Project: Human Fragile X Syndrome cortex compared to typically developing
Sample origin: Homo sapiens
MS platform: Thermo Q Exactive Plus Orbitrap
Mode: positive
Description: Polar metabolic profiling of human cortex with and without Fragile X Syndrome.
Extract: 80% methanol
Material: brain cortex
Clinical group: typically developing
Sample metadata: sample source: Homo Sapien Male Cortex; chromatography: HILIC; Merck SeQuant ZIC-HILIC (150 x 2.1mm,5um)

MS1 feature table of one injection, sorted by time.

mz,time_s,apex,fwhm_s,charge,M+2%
142.086,441,7.2e4,30,-,-
118.091,441,4.7e4,13,-,-
666.132,443,5.7e5,25,-,-
119.086,443,5.4e5,15,-,-
596.272,443,1.3e5,20,-,-
161.038,443,1.1e5,17,-,-
218.059,443,9.0e4,17,-,-
112.076,443,7.0e4,23,-,-
172.133,443,5.0e4,16,-,-
279.119,444,4.0e5,19,-,-
276.144,444,3.3e5,19,-,-
233.058,444,2.4e5,14,-,-
279.047,444,1.5e5,14,-,-
794.361,444,1.2e5,33,3,-
256.082,444,9.7e4,19,-,-
331.209,444,8.5e4,23,-,-
132.012,444,6.6e4,10,-,-
147.022,444,6.3e4,12,-,-
118.082,444,5.5e4,17,-,-
243.098,444,5.1e4,9,-,-
574.095,446,3.2e5,23,1,-
380.112,446,1.7e5,23,-,-
97.992,446,9.1e4,68,-,-
596.523,446,8.9e4,13,-,-
167.057,446,5.5e4,10,-,-
289.139,446,5.4e4,6,-,-
291.021,447,1.5e5,16,-,-
402.094,447,9.8e4,17,-,-
795.362,447,5.9e4,9,-,-
285.013,447,5.7e4,12,-,-
219.027,447,5.4e4,15,-,-
219.175,447,4.9e4,12,-,-
144.982,449,4.5e5,6,-,-
279.093,449,2.4e5,9,-,-
146.980,449,2.0e5,7,-,-
160.060,449,1.1e5,13,-,-
180.087,449,9.6e4,16,-,-
277.150,449,9.2e4,23,-,-
122.097,449,5.8e4,12,-,-
147.076,450,2.8e5,23,-,-
299.171,450,2.5e5,19,-,-
265.085,450,1.7e5,22,-,-
344.090,450,1.2e5,23,-,-
159.100,450,1.1e5,23,-,-
94.066,450,8.3e4,59,-,-
595.774,450,6.6e4,23,-,-
287.171,450,6.0e4,12,-,-
101.108,450,5.9e4,23,-,-
175.131,450,5.2e4,16,-,-
334.140,450,5.2e4,13,-,-
269.040,451,5.2e5,16,1,-
173.021,451,2.0e5,16,-,-
168.077,451,1.1e5,16,-,-
279.101,451,1.1e5,58,-,-
155.010,451,5.5e4,12,-,-
290.182,453,1.5e5,20,-,-
169.058,453,1.4e5,20,-,-
259.092,453,1.1e5,15,-,-
242.054,453,8.6e4,46,-,-
118.083,453,5.3e4,12,-,-
105.070,453,4.2e4,12,-,-
226.080,454,3.9e5,49,-,-
322.107,454,2.8e5,22,-,-
406.132,454,2.1e5,20,-,-
83.086,454,6.5e4,28,-,-
116.062,454,5.4e4,15,-,-
213.000,454,5.4e4,13,-,-
304.096,456,5.1e5,19,-,-
277.089,456,2.7e5,19,-,-
276.051,456,2.2e5,16,-,-
284.961,456,6.3e4,41,-,-
316.284,456,5.7e4,17,-,-
303.202,456,5.1e4,9,-,-
384.150,456,4.6e4,12,-,-
185.165,456,3.5e4,9,-,-
256.090,457,2.8e5,23,-,-
230.186,457,1.5e5,20,-,-
220.064,457,1.3e5,19,-,-
297.117,457,1.1e5,20,-,-
212.087,457,9.0e4,29,-,-
293.063,457,7.5e4,10,-,-
100.022,457,6.5e4,29,-,-
276.138,457,6.3e4,10,-,-
236.073,457,5.8e4,19,-,-
300.165,457,5.6e4,15,-,-
124.023,457,4.0e4,6,-,-
185.053,459,2.5e5,16,-,-
351.158,459,2.3e5,19,-,-
249.037,459,1.6e5,22,-,-
248.113,459,1.6e5,16,-,-
76.022,459,1.1e5,26,-,-
126.066,459,1.0e5,19,-,-
218.048,459,9.7e4,17,-,-
105.001,459,7.4e4,17,-,-
118.091,459,5.6e4,13,-,-
241.129,460,4.0e5,17,1,-
221.042,460,2.2e5,16,-,-
246.082,460,1.3e5,12,-,-
100.076,460,1.3e5,68,-,-
212.064,460,1.0e5,22,-,-
147.169,460,7.8e4,30,-,-
305.099,460,6.6e4,13,-,-
230.113,462,4.0e5,23,-,-
309.042,462,1.8e5,16,-,-
236.113,462,1.6e5,33,-,-
213.084,462,1.2e5,14,-,-
747.716,462,1.1e5,14,-,-
207.053,462,9.3e4,17,-,-
387.134,462,8.8e4,9,-,-
213.160,462,6.9e4,52,-,-
115.095,462,5.3e4,25,-,-
237.134,462,4.9e4,12,-,-
275.135,463,5.6e5,23,-,-
234.108,463,5.2e5,29,-,-
247.129,463,4.2e5,22,-,-
163.071,463,3.9e5,19,-,-
129.139,463,3.7e5,103,-,-
186.087,463,3.4e5,25,-,-
192.087,463,2.8e5,17,-,-
229.118,463,1.4e5,26,-,-
255.095,463,1.2e5,16,-,-
187.108,463,1.1e5,25,-,-
212.106,463,8.3e4,13,-,-
243.186,463,6.2e4,7,-,-
185.111,465,5.3e5,12,-,-
204.098,465,5.1e5,28,-,-
215.154,465,3.6e5,10,-,-
187.071,465,3.3e5,23,-,-
165.076,465,2.6e5,14,-,-
287.060,465,1.9e5,17,-,-
83.050,465,1.8e5,20,-,-
362.101,465,1.7e5,19,-,-
85.029,465,1.6e5,23,-,-
304.086,465,1.5e5,14,-,-
332.117,465,1.3e5,12,-,-
256.139,465,1.0e5,12,-,-
488.235,465,7.8e4,20,-,-
324.217,465,7.1e4,56,-,-
308.045,465,5.4e4,7,-,-
174.076,466,4.7e5,14,-,-
129.055,466,3.8e5,22,-,-
314.084,466,3.1e5,14,-,-
395.132,466,1.1e5,12,-,-
157.097,466,9.8e4,30,-,-
210.097,467,4.7e5,14,-,-
263.074,467,4.4e5,24,-,-
147.065,467,2.8e5,14,-,-
337.160,467,2.2e5,9,-,-
111.044,467,1.9e5,25,-,-
214.071,467,1.5e5,17,-,-
175.060,467,1.2e5,13,-,-
333.099,467,1.2e5,7,-,-
114.055,467,1.2e5,22,-,-
311.091,467,1.2e5,13,-,-
346.124,467,7.2e4,9,-,-
164.128,467,6.6e4,36,-,-
233.113,469,4.5e5,37,-,-
255.145,469,3.6e5,26,-,-
261.118,469,2.9e5,27,-,-
128.071,469,2.2e5,17,-,-
283.101,469,1.6e5,22,-,-
349.117,469,9.1e4,19,-,-
241.032,469,7.5e4,13,-,-
272.124,470,5.8e5,17,-,-
337.079,470,3.5e5,16,-,-
228.108,470,2.8e5,16,-,-
219.134,470,2.2e5,17,-,-
317.193,470,1.9e5,22,-,-
204.226,470,1.7e5,75,-,-
448.174,470,1.4e5,12,-,-
148.060,470,1.4e5,13,-,-
146.081,470,1.1e5,54,-,-
286.176,470,8.2e4,28,-,-
223.081,470,7.4e4,12,-,-
355.170,472,1.4e5,9,-,-
164.029,472,1.1e5,10,-,-
89.060,472,9.7e4,30,-,-
178.059,473,5.2e5,17,-,-
256.095,473,3.0e5,10,-,-
251.123,473,2.7e5,10,-,-
106.087,473,2.4e5,19,-,-
258.083,473,1.6e5,10,-,-
320.052,473,1.3e5,13,-,-
98.060,473,1.2e5,9,-,-
461.180,473,1.1e5,10,-,-
157.074,475,3.9e5,10,-,-
269.095,475,2.6e5,13,-,-
275.160,475,1.3e5,7,-,-
125.000,476,3.6e5,20,-,-
112.087,476,1.9e5,9,-,-
308.091,476,1.3e5,17,-,-
93.045,477,6.0e5,11,-,-
361.087,477,4.5e5,14,-,-
95.061,477,4.2e5,14,-,-
281.095,477,4.1e5,26,-,-
91.054,479,3.0e5,13,-,-
81.045,479,1.7e5,9,-,-
370.052,479,1.6e5,9,-,-
399.137,479,1.4e5,7,-,-
390.183,480,5.0e5,14,-,-
283.110,480,3.1e5,13,-,-
537.194,482,5.8e5,10,-,-
664.114,487,4.2e5,30,-,-
87.079,490,5.0e5,19,-,-
264.143,490,4.3e5,21,-,-
72.056,492,4.9e5,16,-,-
525.284,493,5.5e5,10,-,-
285.128,495,4.3e5,11,-,-
135.084,495,4.2e5,29,-,-
249.155,496,5.1e5,29,-,-
361.165,497,4.1e5,13,-,-
152.032,500,3.5e5,11,-,-
666.131,500,3.3e5,23,-,-
315.115,502,3.2e5,10,-,-
173.092,502,2.0e5,16,-,-
141.139,503,3.4e5,9,-,-
112.112,503,3.3e5,77,-,-
130.043,503,3.2e5,6,-,-
210.072,503,2.3e5,11,-,-
294.060,503,1.9e5,7,-,-
186.106,505,4.8e5,13,-,-
185.032,505,2.5e5,10,-,-
112.040,505,1.9e5,13,-,-
272.171,506,3.0e5,40,-,-
522.121,506,1.4e5,6,-,-
171.076,507,5.8e5,11,-,-
244.165,507,3.9e5,43,-,-
367.149,507,3.5e5,10,-,-
102.075,507,2.7e5,10,-,-
120.066,507,2.3e5,20,-,-
131.047,509,4.9e5,16,-,-
215.154,509,4.3e5,7,-,-
220.081,509,3.0e5,18,-,-
163.054,509,2.5e5,24,-,-
147.059,509,2.1e5,11,-,-
147.089,509,1.6e5,9,-,-
81.045,509,9.9e4,10,-,-
130.035,510,2.3e5,13,-,-
130.040,510,1.5e5,10,-,-
140.126,510,1.4e5,61,-,-
523.047,510,1.0e5,9,-,-
119.090,512,3.8e5,23,-,-
235.129,512,2.5e5,18,-,-
257.096,512,2.3e5,18,-,-
158.165,512,1.2e5,67,-,-
88.040,513,4.8e5,6,-,-
108.012,513,2.8e5,13,-,-
148.004,513,2.7e5,17,-,-
131.056,513,1.6e5,7,-,-
91.030,513,1.3e5,27,-,-
301.187,513,1.2e5,14,-,-
124.041,513,1.0e5,14,-,-
125.071,513,7.1e4,10,-,-
130.066,515,2.3e5,17,-,-
237.163,515,1.4e5,17,-,-
164.128,515,8.2e4,13,-,-
212.053,516,2.2e5,21,-,-
290.080,516,1.4e5,18,-,-
148.052,517,2.0e5,24,-,-
228.117,517,1.1e5,18,-,-
210.087,517,9.4e4,11,-,-
278.124,520,2.8e5,33,-,-
233.059,520,2.1e5,24,-,-
385.118,520,1.2e5,16,-,-
288.119,522,2.0e5,23,-,-
70.037,522,1.5e5,17,-,-
157.134,522,1.5e5,21,-,-
130.086,522,1.3e5,17,-,-
179.048,523,5.2e5,21,-,-
80.050,523,4.6e5,26,-,-
106.075,523,3.4e5,13,-,-
261.108,523,2.1e5,18,-,-
167.154,523,1.2e5,14,-,-
94.066,523,1.2e5,16,-,-
346.047,524,5.5e5,16,-,-
148.053,524,4.7e5,13,-,-
79.042,524,2.9e5,28,-,-
250.093,524,1.4e5,18,-,-
120.089,524,9.3e4,16,-,-
105.068,526,3.5e5,18,-,-
184.099,526,1.9e5,17,-,-
128.071,526,1.7e5,83,-,-
629.136,526,1.6e5,23,-,-
263.054,526,1.6e5,37,-,-
523.147,526,1.3e5,17,-,-
315.142,526,1.2e5,14,-,-
148.065,527,5.6e5,27,-,-
331.076,527,2.0e5,17,-,-
184.090,527,1.6e5,26,-,-
297.108,527,1.4e5,20,-,-
242.059,527,1.4e5,14,-,-
104.082,527,1.3e5,14,-,-
124.087,527,1.3e5,14,-,-
423.074,527,1.2e5,13,-,-
491.156,527,9.5e4,10,-,-
252.108,529,3.6e5,18,-,-
184.060,529,3.5e5,16,-,-
98.024,529,1.7e5,23,-,-
184.154,529,1.6e5,27,-,-
110.074,529,1.0e5,6,-,-
172.170,529,9.5e4,11,-,-
431.118,530,5.4e5,16,-,-
399.129,530,4.1e5,16,-,-
421.111,530,2.9e5,16,-,-
513.139,530,1.5e5,14,-,-
131.118,530,9.6e4,6,-,-
171.100,530,8.7e4,23,-,-
148.043,532,2.6e5,8,-,-
173.021,532,2.6e5,33,-,-
320.037,532,2.1e5,26,-,-
95.086,532,1.9e5,28,-,-
395.161,532,1.5e5,20,-,-
219.153,532,1.3e5,23,-,-
103.059,533,4.5e5,23,-,-
148.068,533,3.4e5,20,-,-
195.003,533,3.1e5,25,-,-
830.506,533,2.5e5,7,-,-
711.934,533,2.4e5,28,-,-
766.928,533,2.1e5,20,-,-
664.672,533,1.8e5,23,-,-
427.105,533,1.7e5,17,-,-
166.063,533,1.6e5,20,-,-
148.073,533,1.4e5,10,-,-
148.002,533,9.3e4,10,-,-
131.034,534,5.2e5,20,-,-
254.019,534,3.4e5,20,-,-
222.029,534,2.8e5,21,-,-
711.862,534,2.8e5,34,-,-
453.101,534,2.4e5,14,-,-
302.134,534,2.0e5,23,-,-
263.049,534,1.9e5,18,-,-
260.027,534,1.6e5,20,-,-
101.060,534,1.5e5,37,-,-
85.042,534,1.2e5,17,-,-
340.028,536,2.2e5,27,-,-
560.078,536,2.0e5,21,-,-
211.056,536,1.9e5,28,-,-
292.058,536,1.3e5,23,-,-
309.138,536,1.3e5,11,-,-
264.054,536,1.0e5,7,-,-
144.138,536,7.9e4,10,-,-
712.078,537,5.1e5,14,-,-
424.195,537,3.7e5,17,-,-
76.040,537,3.7e5,20,-,-
184.087,537,3.0e5,20,-,-
664.873,537,2.6e5,17,-,-
249.054,537,2.4e5,20,-,-
264.047,537,1.3e5,25,-,-
150.027,537,1.2e5,96,-,-
85.029,539,4.1e5,24,-,-
156.070,539,3.0e5,13,-,-
766.620,539,2.9e5,13,-,-
70.029,539,2.9e5,26,-,-
345.078,539,2.6e5,16,-,-
114.055,539,2.6e5,20,-,-
358.122,539,1.6e5,16,-,-
413.080,539,1.4e5,18,-,-
170.042,539,1.4e5,24,-,-
168.044,539,1.4e5,11,-,-
111.044,539,1.1e5,121,-,-
195.062,539,1.0e5,16,-,-
164.128,539,1.0e5,56,-,-
117.102,539,9.5e4,65,-,-
241.154,539,7.3e4,16,-,-
830.420,540,1.5e5,13,-,-
81.045,540,1.5e5,21,-,-
214.011,540,1.4e5,21,-,-
336.140,540,1.3e5,20,-,-
130.098,540,1.1e5,18,-,-
201.087,541,5.4e5,18,-,-
712.005,541,2.5e5,20,-,-
111.069,541,2.3e5,17,-,-
214.059,541,2.0e5,19,-,-
712.221,541,1.9e5,36,-,-
141.066,541,1.5e5,16,-,-
89.043,541,1.4e5,30,-,-
112.087,541,1.4e5,26,-,-
280.103,541,1.3e5,17,-,-
706.223,541,1.3e5,19,-,-
243.109,541,1.2e5,21,-,-
177.100,541,1.2e5,20,-,-
247.159,541,1.2e5,26,-,-
193.134,541,8.9e4,65,-,-
95.061,543,5.4e5,21,-,-
242.126,543,3.4e5,20,-,-
70.066,543,3.1e5,31,-,-
144.066,543,3.0e5,23,-,-
305.182,543,2.8e5,16,-,-
284.172,543,2.7e5,19,-,-
205.082,543,2.6e5,45,-,-
766.853,543,2.4e5,14,-,-
179.129,543,2.2e5,14,-,-
212.212,543,1.6e5,59,-,-
133.097,543,1.3e5,10,-,-
317.083,543,1.3e5,26,-,-
140.131,543,1.2e5,33,-,-
269.211,543,1.1e5,62,-,-
89.060,543,8.0e4,56,-,-
162.076,544,5.3e5,20,-,-
115.087,544,4.3e5,17,-,-
